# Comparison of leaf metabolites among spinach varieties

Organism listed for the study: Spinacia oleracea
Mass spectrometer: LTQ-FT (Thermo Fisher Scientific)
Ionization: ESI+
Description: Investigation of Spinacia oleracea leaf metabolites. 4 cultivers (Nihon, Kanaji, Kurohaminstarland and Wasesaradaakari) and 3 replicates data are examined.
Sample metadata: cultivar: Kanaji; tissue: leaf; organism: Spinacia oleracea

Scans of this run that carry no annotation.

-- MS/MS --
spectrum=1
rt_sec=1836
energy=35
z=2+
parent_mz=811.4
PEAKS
308.2 : 32 / 439.2 : 24 / 666.3 : 108 / 667.0 : 52 / 671.6 : 33 /
680.2 : 466 / 680.9 : 168 / 723.0 : 178 / 727.6 : 39 / 728.5 : 32 /
736.8 : 1000 / 737.5 : 322 / 764.3 : 20 / 788.5 : 217 / 793.6 : 118 /
801.9 : 23 / 994.4 : 22 / 995.4 : 36 / 1065.4 : 47 / 1066.5 : 77 /
1067.5 : 21 / 1164.5 : 77 / 1165.5 : 198 / 1166.6 : 48 / 1221.6 : 20 /
1222.5 : 82 / 1223.4 : 28

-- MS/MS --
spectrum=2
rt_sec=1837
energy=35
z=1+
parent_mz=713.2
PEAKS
260.2 : 45 / 328.0 : 42 / 331.0 : 41 / 345.1 : 32 / 346.1 : 33 /
353.1 : 78 / 361.1 : 1000

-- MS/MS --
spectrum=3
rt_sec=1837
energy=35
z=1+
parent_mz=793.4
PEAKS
392.5 : 180 / 456.5 : 132 / 515.1 : 177 / 555.3 : 276 / 582.5 : 164 /
652.5 : 457 / 658.1 : 253 / 659.1 : 134 / 662.8 : 307 / 672.5 : 66 /
693.6 : 656 / 695.8 : 320 / 702.8 : 718 / 728.0 : 108 / 734.6 : 795 /
750.7 : 667 / 751.9 : 365 / 760.5 : 390 / 763.2 : 329 / 775.4 : 1000

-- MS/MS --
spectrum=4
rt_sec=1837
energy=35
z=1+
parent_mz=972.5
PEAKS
393.7 : 47 / 438.4 : 167 / 439.3 : 1000 / 452.8 : 66 / 467.3 : 183 /
610.9 : 53 / 669.7 : 73 / 722.3 : 68 / 810.0 : 112 / 829.0 : 151 /
900.2 : 26 / 916.6 : 336 / 935.3 : 221

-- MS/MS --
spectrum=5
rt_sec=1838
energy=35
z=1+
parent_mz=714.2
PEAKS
260.1 : 42 / 261.2 : 46 / 303.1 : 25 / 304.1 : 20 / 328.1 : 38 /
329.1 : 35 / 331.1 : 28 / 332.2 : 25 / 345.0 : 25 / 346.1 : 53 /
347.1 : 35 / 353.0 : 86 / 354.1 : 73 / 361.2 : 1000 / 362.1 : 890

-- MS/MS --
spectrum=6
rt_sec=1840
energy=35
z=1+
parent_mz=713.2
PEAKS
260.1 : 35 / 328.1 : 43 / 331.0 : 34 / 345.2 : 25 / 346.2 : 36 /
353.1 : 78 / 361.1 : 1000

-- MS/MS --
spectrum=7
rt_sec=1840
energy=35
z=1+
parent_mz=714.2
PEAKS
260.1 : 40 / 261.2 : 24 / 328.0 : 46 / 329.1 : 29 / 331.1 : 31 /
332.2 : 24 / 345.1 : 24 / 346.1 : 50 / 347.1 : 34 / 353.1 : 92 /
354.1 : 76 / 361.2 : 1000 / 362.1 : 949

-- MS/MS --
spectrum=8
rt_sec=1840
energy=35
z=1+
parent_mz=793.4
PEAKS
360.2 : 155 / 416.3 : 270 / 423.0 : 332 / 509.4 : 88 / 553.4 : 1000 /
609.7 : 79 / 616.6 : 92 / 631.3 : 179 / 661.9 : 639 / 679.6 : 136 /
680.9 : 146 / 710.8 : 156 / 712.7 : 185 / 731.5 : 77 / 733.4 : 422 /
736.7 : 217 / 748.2 : 266 / 759.2 : 270 / 775.3 : 152 / 784.2 : 714

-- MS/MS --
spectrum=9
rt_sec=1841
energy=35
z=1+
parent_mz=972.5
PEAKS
315.1 : 465 / 439.2 : 1000 / 531.6 : 86 / 559.8 : 47 / 810.2 : 190 /
818.5 : 186 / 858.1 : 109 / 864.0 : 122 / 880.7 : 40 / 908.5 : 64 /
954.5 : 105

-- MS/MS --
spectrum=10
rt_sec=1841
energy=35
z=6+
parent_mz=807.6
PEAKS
602.9 : 95 / 628.8 : 36 / 642.3 : 30 / 658.9 : 38 / 676.4 : 44 /
685.3 : 108 / 686.0 : 35 / 718.3 : 45 / 733.0 : 43 / 741.9 : 216 /
759.9 : 773 / 761.1 : 29 / 767.4 : 90 / 788.2 : 59 / 790.4 : 66 /
840.8 : 158 / 842.6 : 98 / 843.6 : 30 / 847.0 : 208 / 848.1 : 75 /
869.0 : 29 / 900.1 : 114 / 903.5 : 175 / 904.3 : 46 / 919.0 : 334 /
919.8 : 97 / 956.7 : 38 / 963.2 : 30 / 987.3 : 32 / 988.0 : 37 /
1013.0 : 1000 / 1050.8 : 48 / 1120.6 : 160 / 1121.4 : 40 / 1158.4 : 29 /
1483.7 : 28

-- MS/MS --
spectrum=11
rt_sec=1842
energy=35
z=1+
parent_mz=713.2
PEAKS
260.1 : 38 / 328.1 : 35 / 331.2 : 31 / 345.1 : 30 / 346.1 : 34 /
353.1 : 86 / 361.1 : 1000

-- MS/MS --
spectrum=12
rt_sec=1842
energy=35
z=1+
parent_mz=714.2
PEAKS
260.1 : 39 / 261.1 : 50 / 300.2 : 22 / 328.0 : 48 / 329.1 : 42 /
331.0 : 47 / 332.1 : 21 / 345.3 : 29 / 346.2 : 51 / 347.2 : 34 /
353.0 : 74 / 354.1 : 72 / 361.1 : 1000 / 362.1 : 986

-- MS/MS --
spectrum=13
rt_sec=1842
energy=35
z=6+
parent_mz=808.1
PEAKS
527.5 : 41 / 603.0 : 102 / 628.7 : 38 / 676.3 : 33 / 685.2 : 117 /
686.1 : 89 / 696.5 : 61 / 715.6 : 34 / 718.3 : 42 / 728.4 : 33 /
733.1 : 58 / 741.9 : 254 / 742.9 : 46 / 759.9 : 645 / 760.6 : 63 /
767.2 : 97 / 768.0 : 34 / 790.4 : 65 / 838.2 : 63 / 840.7 : 207 /
842.6 : 40 / 847.0 : 271 / 869.1 : 86 / 894.6 : 56 / 900.0 : 121 /
903.6 : 149 / 904.6 : 82 / 919.2 : 419 / 956.8 : 51 / 963.2 : 41 /
987.6 : 55 / 1012.3 : 52 / 1012.9 : 1000 / 1051.0 : 36 / 1120.6 : 242 /
1121.3 : 38

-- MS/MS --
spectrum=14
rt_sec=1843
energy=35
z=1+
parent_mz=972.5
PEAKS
393.3 : 68 / 438.4 : 87 / 439.4 : 1000 / 481.2 : 80 / 634.0 : 31 /
716.2 : 120 / 725.6 : 51 / 773.3 : 48 / 775.3 : 105 / 886.3 : 156 /
936.2 : 85 / 954.0 : 61

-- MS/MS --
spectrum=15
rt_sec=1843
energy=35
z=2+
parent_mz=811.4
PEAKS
308.1 : 28 / 439.1 : 23 / 533.7 : 25 / 658.1 : 23 / 666.4 : 189 /
671.9 : 23 / 680.3 : 650 / 681.4 : 20 / 682.6 : 23 / 722.9 : 153 /
728.2 : 67 / 736.8 : 1000 / 737.5 : 294 / 788.6 : 219 / 793.5 : 98 /
802.2 : 21 / 994.4 : 47 / 995.5 : 37 / 1065.6 : 58 / 1066.5 : 83 /
1164.6 : 110 / 1165.6 : 171 / 1166.5 : 47 / 1221.7 : 43 / 1222.5 : 67 /
1223.5 : 39

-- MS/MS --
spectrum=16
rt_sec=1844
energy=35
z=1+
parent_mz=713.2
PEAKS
260.2 : 40 / 328.2 : 37 / 331.1 : 32 / 345.1 : 23 / 346.2 : 29 /
353.1 : 92 / 361.1 : 1000

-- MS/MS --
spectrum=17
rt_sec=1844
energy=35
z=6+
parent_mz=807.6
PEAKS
564.8 : 48 / 603.0 : 86 / 604.9 : 37 / 628.6 : 45 / 642.1 : 39 /
676.5 : 50 / 685.3 : 91 / 685.9 : 54 / 696.5 : 58 / 733.2 : 42 /
733.9 : 38 / 742.0 : 261 / 742.9 : 51 / 759.9 : 789 / 761.5 : 36 /
767.2 : 93 / 790.6 : 59 / 840.7 : 204 / 842.7 : 50 / 847.0 : 250 /
848.2 : 57 / 868.9 : 77 / 894.5 : 43 / 898.3 : 45 / 900.1 : 192 /
903.6 : 249 / 919.1 : 435 / 956.9 : 73 / 963.1 : 56 / 987.6 : 52 /
1012.8 : 1000 / 1013.8 : 58 / 1072.4 : 49 / 1120.6 : 219 / 1121.5 : 36 /
1482.6 : 46

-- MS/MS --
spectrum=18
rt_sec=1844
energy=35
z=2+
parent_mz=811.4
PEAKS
308.2 : 30 / 439.2 : 29 / 665.9 : 33 / 666.6 : 112 / 671.6 : 28 /
680.2 : 546 / 680.9 : 118 / 682.4 : 21 / 722.8 : 124 / 723.4 : 66 /
727.7 : 34 / 728.5 : 41 / 736.8 : 1000 / 737.4 : 316 / 788.5 : 247 /
793.5 : 86 / 794.3 : 34 / 801.7 : 25 / 994.5 : 32 / 995.5 : 41 /
1065.6 : 46 / 1066.4 : 72 / 1067.5 : 22 / 1164.7 : 106 / 1165.5 : 155 /
1166.6 : 82 / 1221.6 : 33 / 1222.6 : 88 / 1223.6 : 37

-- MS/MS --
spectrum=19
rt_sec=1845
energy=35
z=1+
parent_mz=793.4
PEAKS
270.9 : 66 / 361.2 : 90 / 386.2 : 82 / 423.4 : 253 / 431.5 : 82 /
468.0 : 31 / 483.8 : 300 / 494.6 : 64 / 515.3 : 166 / 545.2 : 80 /
556.1 : 152 / 573.0 : 131 / 627.3 : 235 / 634.7 : 55 / 645.8 : 31 /
671.9 : 399 / 687.0 : 149 / 711.6 : 351 / 743.1 : 114 / 749.2 : 108 /
757.2 : 126 / 764.4 : 1000 / 774.8 : 420 / 777.3 : 55 / 778.3 : 69 /
784.1 : 140

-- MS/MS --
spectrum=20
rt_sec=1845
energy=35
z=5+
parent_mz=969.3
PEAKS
576.3 : 49 / 620.6 : 86 / 653.9 : 27 / 676.9 : 25 / 685.5 : 79 /
741.9 : 263 / 742.9 : 25 / 840.5 : 38 / 907.1 : 69 / 1012.8 : 205 /
1120.4 : 1000 / 1123.8 : 23 / 1158.0 : 75 / 1158.8 : 126 / 1167.7 : 61 /
1170.3 : 30 / 1377.5 : 78 / 1547.7 : 26 / 1909.2 : 35

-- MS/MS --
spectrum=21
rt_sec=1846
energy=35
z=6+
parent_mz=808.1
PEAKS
602.6 : 43 / 603.3 : 33 / 629.0 : 76 / 676.6 : 53 / 685.5 : 173 /
696.6 : 62 / 733.0 : 115 / 742.0 : 274 / 759.9 : 839 / 767.1 : 84 /
767.9 : 41 / 788.1 : 80 / 790.5 : 69 / 832.8 : 36 / 838.1 : 56 /
840.7 : 225 / 847.0 : 227 / 848.0 : 43 / 869.0 : 71 / 900.0 : 132 /
900.7 : 35 / 903.7 : 246 / 904.5 : 53 / 919.2 : 491 / 956.9 : 69 /
962.9 : 34 / 963.6 : 51 / 987.4 : 38 / 988.1 : 34 / 1012.9 : 1000 /
1014.3 : 31 / 1050.5 : 36 / 1072.9 : 42 / 1088.3 : 35 / 1120.2 : 88 /
1120.9 : 150

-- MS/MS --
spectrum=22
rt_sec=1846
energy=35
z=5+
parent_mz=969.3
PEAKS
424.7 : 26 / 550.4 : 24 / 585.3 : 27 / 742.1 : 212 / 746.8 : 21 /
807.1 : 34 / 838.3 : 24 / 889.1 : 33 / 903.4 : 40 / 905.8 : 45 /
937.3 : 39 / 951.2 : 52 / 1012.9 : 107 / 1054.6 : 21 / 1120.5 : 1000 /
1121.3 : 59 / 1186.5 : 38 / 1196.1 : 57 / 1242.9 : 24 / 1446.2 : 23 /
1510.1 : 26 / 1547.3 : 35 / 1665.9 : 28 / 1683.9 : 30

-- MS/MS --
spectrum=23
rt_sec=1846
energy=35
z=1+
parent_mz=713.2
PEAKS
260.2 : 27 / 328.1 : 41 / 331.1 : 32 / 335.0 : 20 / 346.2 : 31 /
353.0 : 97 / 361.1 : 1000

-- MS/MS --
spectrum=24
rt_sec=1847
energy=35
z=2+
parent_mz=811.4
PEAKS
666.2 : 96 / 666.9 : 50 / 671.5 : 23 / 680.0 : 156 / 680.6 : 271 /
681.6 : 26 / 722.7 : 99 / 723.5 : 32 / 728.1 : 50 / 737.0 : 1000 /
788.5 : 165 / 793.5 : 97 / 794.4 : 22 / 995.5 : 36 / 1065.5 : 38 /
1066.5 : 49 / 1164.7 : 76 / 1165.6 : 87 / 1166.5 : 50 / 1222.6 : 64

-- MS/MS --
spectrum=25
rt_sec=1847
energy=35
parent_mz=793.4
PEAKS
223.2 : 79 / 256.4 : 54 / 271.4 : 56 / 493.0 : 67 / 523.2 : 342 /
548.7 : 73 / 553.6 : 960 / 583.5 : 97 / 591.5 : 338 / 608.1 : 406 /
617.6 : 78 / 667.1 : 130 / 721.0 : 255 / 723.0 : 558 / 734.5 : 1000 /
739.2 : 100 / 747.2 : 229 / 761.2 : 117 / 768.5 : 138 / 772.6 : 365 /
773.8 : 86

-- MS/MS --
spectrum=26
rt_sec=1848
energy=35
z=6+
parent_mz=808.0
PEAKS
602.8 : 72 / 605.2 : 35 / 619.8 : 30 / 676.7 : 53 / 685.4 : 143 /
696.4 : 138 / 732.9 : 62 / 742.0 : 349 / 759.8 : 500 / 760.9 : 37 /
767.0 : 71 / 788.1 : 75 / 838.1 : 75 / 840.4 : 250 / 841.2 : 60 /
842.4 : 42 / 846.7 : 95 / 847.5 : 81 / 868.9 : 62 / 899.9 : 110 /
900.6 : 26 / 903.3 : 168 / 904.0 : 99 / 918.9 : 448 / 920.1 : 26 /
956.6 : 32 / 963.2 : 32 / 980.4 : 29 / 987.6 : 59 / 1006.9 : 33 /
1012.8 : 1000 / 1050.4 : 37 / 1120.1 : 37 / 1120.7 : 134 / 1121.6 : 28 /
1256.6 : 45

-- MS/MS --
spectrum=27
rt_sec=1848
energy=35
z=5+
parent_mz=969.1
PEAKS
509.8 : 50 / 528.8 : 42 / 627.5 : 27 / 642.0 : 42 / 656.9 : 33 /
685.5 : 35 / 697.5 : 25 / 698.8 : 58 / 711.8 : 32 / 712.7 : 32 /
733.4 : 50 / 741.9 : 148 / 787.8 : 41 / 851.1 : 29 / 1077.0 : 51 /
1098.4 : 31 / 1114.2 : 24 / 1120.6 : 1000 / 1121.5 : 45 / 1124.6 : 31 /
1158.6 : 208 / 1195.9 : 69 / 1206.8 : 60 / 1411.8 : 22 / 1483.9 : 103 /
1509.7 : 34 / 1666.7 : 21

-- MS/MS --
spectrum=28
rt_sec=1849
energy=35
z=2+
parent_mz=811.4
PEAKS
308.1 : 25 / 666.5 : 145 / 680.3 : 528 / 680.9 : 137 / 722.9 : 244 /
728.2 : 54 / 736.7 : 1000 / 737.5 : 251 / 788.4 : 187 / 793.7 : 102 /
794.4 : 22 / 802.2 : 21 / 995.5 : 45 / 1065.4 : 26 / 1066.5 : 103 /
1137.5 : 20 / 1164.5 : 79 / 1165.5 : 171 / 1166.5 : 45 / 1221.7 : 32 /
1222.5 : 70 / 1223.6 : 27

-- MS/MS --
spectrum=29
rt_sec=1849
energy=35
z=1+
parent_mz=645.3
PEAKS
448.1 : 55 / 460.2 : 21 / 490.2 : 63 / 492.2 : 24 / 522.2 : 86 /
595.3 : 38 / 613.2 : 1000

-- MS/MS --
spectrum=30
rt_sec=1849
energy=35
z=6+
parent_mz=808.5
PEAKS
603.0 : 46 / 619.9 : 36 / 628.8 : 36 / 658.8 : 29 / 676.3 : 41 /
685.5 : 133 / 696.5 : 61 / 715.7 : 30 / 718.5 : 51 / 733.2 : 80 /
742.0 : 249 / 743.0 : 41 / 760.0 : 620 / 761.2 : 28 / 767.2 : 59 /
788.3 : 60 / 790.2 : 34 / 838.1 : 54 / 840.8 : 207 / 842.7 : 61 /
847.0 : 251 / 848.0 : 46 / 900.2 : 130 / 903.6 : 189 / 904.6 : 41 /
907.5 : 27 / 919.1 : 289 / 919.8 : 106 / 956.8 : 42 / 963.3 : 34 /
980.6 : 32 / 987.7 : 46 / 1013.0 : 1000 / 1050.8 : 43 / 1120.8 : 194 /
1121.4 : 52

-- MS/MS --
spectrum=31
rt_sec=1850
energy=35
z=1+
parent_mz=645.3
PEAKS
448.1 : 58 / 460.2 : 20 / 490.1 : 57 / 522.1 : 71 / 595.3 : 49 /
613.1 : 1000

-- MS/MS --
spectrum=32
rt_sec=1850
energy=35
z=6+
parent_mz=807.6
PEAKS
602.6 : 134 / 628.9 : 55 / 676.5 : 48 / 685.4 : 181 / 696.2 : 63 /
718.0 : 43 / 732.8 : 58 / 733.7 : 106 / 741.8 : 269 / 742.6 : 63 /
759.9 : 693 / 761.3 : 43 / 767.5 : 82 / 781.4 : 51 / 790.5 : 59 /
838.0 : 119 / 840.7 : 224 / 841.6 : 35 / 846.8 : 203 / 847.6 : 132 /
868.8 : 62 / 900.0 : 177 / 903.5 : 226 / 904.5 : 40 / 906.8 : 40 /
919.0 : 414 / 925.4 : 60 / 956.7 : 49 / 963.2 : 76 / 987.8 : 71 /
1007.0 : 52 / 1012.2 : 85 / 1012.8 : 1000 / 1014.0 : 43 / 1050.4 : 85 /
1120.5 : 213

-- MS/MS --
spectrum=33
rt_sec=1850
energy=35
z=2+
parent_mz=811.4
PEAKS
308.3 : 28 / 456.2 : 22 / 538.1 : 21 / 666.1 : 165 / 666.9 : 25 /
680.1 : 577 / 681.0 : 93 / 722.7 : 159 / 723.6 : 39 / 727.6 : 49 /
728.3 : 32 / 736.6 : 1000 / 737.4 : 201 / 788.2 : 187 / 788.9 : 39 /
793.2 : 57 / 793.8 : 21 / 801.5 : 31 / 994.4 : 38 / 995.5 : 27 /
1065.4 : 72 / 1066.5 : 66 / 1164.4 : 138 / 1165.4 : 124 / 1166.4 : 44 /
1221.5 : 55 / 1222.5 : 59

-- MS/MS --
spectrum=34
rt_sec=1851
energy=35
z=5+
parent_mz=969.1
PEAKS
311.5 : 99 / 427.3 : 58 / 630.8 : 170 / 650.0 : 44 / 663.5 : 56 /
676.9 : 104 / 684.4 : 33 / 685.3 : 142 / 733.6 : 118 / 740.3 : 43 /
741.8 : 233 / 742.4 : 29 / 743.4 : 28 / 809.7 : 26 / 903.3 : 23 /
910.9 : 65 / 925.4 : 29 / 943.2 : 59 / 1013.0 : 89 / 1071.6 : 21 /
1072.7 : 101 / 1120.5 : 1000 / 1121.4 : 25 / 1123.0 : 135 / 1151.8 : 23 /
1158.4 : 104 / 1175.3 : 28 / 1238.2 : 62 / 1369.4 : 64 / 1428.2 : 95 /
1445.3 : 47 / 1518.6 : 30 / 1667.0 : 26 / 1971.7 : 28

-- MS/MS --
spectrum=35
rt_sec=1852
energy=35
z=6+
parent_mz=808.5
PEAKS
602.7 : 62 / 628.8 : 74 / 658.9 : 33 / 676.6 : 36 / 685.5 : 181 /
696.5 : 54 / 715.6 : 32 / 733.0 : 70 / 734.2 : 49 / 742.0 : 327 /
742.9 : 45 / 760.1 : 870 / 761.5 : 34 / 767.3 : 121 / 788.3 : 38 /
790.3 : 57 / 838.0 : 55 / 840.8 : 277 / 842.6 : 39 / 846.9 : 150 /
847.6 : 120 / 848.5 : 35 / 869.0 : 43 / 900.4 : 140 / 903.6 : 260 /
904.6 : 33 / 906.8 : 68 / 919.2 : 514 / 920.0 : 73 / 957.4 : 39 /
963.2 : 48 / 987.7 : 67 / 1012.5 : 148 / 1013.2 : 1000 / 1120.6 : 147 /
1121.4 : 46

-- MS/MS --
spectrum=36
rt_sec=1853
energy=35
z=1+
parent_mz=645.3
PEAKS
448.2 : 35 / 460.3 : 25 / 490.2 : 63 / 492.3 : 27 / 522.2 : 85 /
595.2 : 50 / 613.2 : 1000

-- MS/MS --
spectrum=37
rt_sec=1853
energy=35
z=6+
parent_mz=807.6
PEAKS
602.8 : 80 / 605.4 : 25 / 619.9 : 25 / 628.7 : 78 / 632.8 : 25 /
676.7 : 50 / 685.5 : 178 / 696.6 : 42 / 718.4 : 39 / 732.9 : 36 /
733.9 : 36 / 741.8 : 174 / 742.5 : 76 / 755.2 : 44 / 759.9 : 590 /
767.2 : 111 / 768.0 : 24 / 790.5 : 57 / 837.9 : 81 / 840.7 : 201 /
842.4 : 40 / 847.0 : 207 / 848.1 : 30 / 868.9 : 47 / 899.9 : 78 /
900.5 : 25 / 903.6 : 215 / 906.7 : 26 / 919.0 : 440 / 920.3 : 28 /
963.0 : 60 / 963.7 : 37 / 1012.8 : 1000 / 1072.7 : 25 / 1120.6 : 278 /
1369.6 : 39

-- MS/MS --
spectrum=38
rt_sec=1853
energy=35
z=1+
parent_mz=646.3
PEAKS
449.2 : 36 / 491.2 : 49 / 522.2 : 20 / 523.2 : 55 / 596.2 : 37 /
614.1 : 1000

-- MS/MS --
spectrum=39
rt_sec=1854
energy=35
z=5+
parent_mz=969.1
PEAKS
498.8 : 28 / 512.3 : 52 / 573.5 : 34 / 589.2 : 42 / 606.4 : 49 /
628.7 : 66 / 632.7 : 28 / 663.4 : 34 / 685.3 : 92 / 707.0 : 87 /
733.2 : 69 / 741.8 : 190 / 742.5 : 159 / 810.6 : 29 / 829.4 : 41 /
840.8 : 142 / 842.0 : 40 / 847.2 : 39 / 904.2 : 32 / 1013.3 : 64 /
1050.8 : 48 / 1103.6 : 66 / 1120.5 : 671 / 1121.1 : 1000 / 1122.2 : 69 /
1123.2 : 39 / 1143.2 : 52 / 1158.3 : 461 / 1159.1 : 28 / 1161.6 : 45 /
1196.0 : 157 / 1214.4 : 49 / 1239.5 : 38 / 1256.5 : 30 / 1353.7 : 36 /
1435.3 : 29

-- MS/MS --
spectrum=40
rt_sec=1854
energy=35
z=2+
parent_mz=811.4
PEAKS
308.2 : 36 / 456.2 : 26 / 538.4 : 21 / 666.2 : 182 / 667.0 : 50 /
671.9 : 23 / 680.2 : 544 / 681.0 : 163 / 722.7 : 126 / 723.4 : 40 /
728.1 : 51 / 736.4 : 396 / 737.0 : 1000 / 737.9 : 54 / 788.4 : 241 /
793.6 : 122 / 794.3 : 34 / 801.8 : 24 / 994.4 : 33 / 995.4 : 44 /
1065.5 : 50 / 1066.5 : 95 / 1067.5 : 23 / 1164.5 : 117 / 1165.5 : 191 /
1166.5 : 62 / 1221.7 : 39 / 1222.6 : 98 / 1223.6 : 44
